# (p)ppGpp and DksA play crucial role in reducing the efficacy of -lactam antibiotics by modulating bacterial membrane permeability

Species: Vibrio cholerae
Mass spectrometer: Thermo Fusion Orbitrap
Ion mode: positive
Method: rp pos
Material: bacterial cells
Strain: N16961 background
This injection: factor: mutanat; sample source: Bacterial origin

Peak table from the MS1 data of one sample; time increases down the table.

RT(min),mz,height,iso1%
8.23,307.1905,6.4e3,-
8.23,151.9746,6.1e3,-
8.23,127.9794,5.5e3,-
8.26,229.0505,2.3e4,-
8.26,562.3435,2.0e4,-
8.26,273.0734,9.4e3,-
8.26,207.0686,8.7e3,-
8.26,155.0703,3.9e3,-
8.29,584.3566,2.4e4,64
8.29,247.0853,2.3e4,-
8.29,578.3209,1.7e4,53
8.29,575.8434,1.7e4,45
8.29,145.1224,6.6e3,-
8.32,223.0942,3.2e4,-
8.32,151.1118,3.2e4,-
8.32,290.2690,3.1e4,-
8.32,191.1043,2.8e4,-
8.32,169.1223,2.5e4,-
8.32,107.0857,1.4e4,-
8.32,600.3341,1.3e4,68
8.32,191.9720,1.2e4,-
8.32,394.3470,6.9e3,-
8.32,313.1987,5.5e3,-
8.34,203.1278,2.6e4,-
8.34,606.3696,2.5e4,55
8.34,622.3471,2.0e4,-
8.34,470.2808,1.8e4,-
8.34,171.1015,1.5e4,-
8.34,269.2115,1.3e4,-
8.34,159.9692,8.7e3,-
8.37,628.3828,2.5e4,68
8.37,104.9635,2.0e4,-
8.37,442.9122,1.7e4,70
8.37,163.0605,1.2e4,-
8.37,619.8698,8.9e3,-
8.37,221.0785,8.4e3,-
8.37,181.0711,8.1e3,-
8.37,231.0992,7.0e3,-
8.40,444.5640,2.5e4,-
8.40,650.3958,2.3e4,70
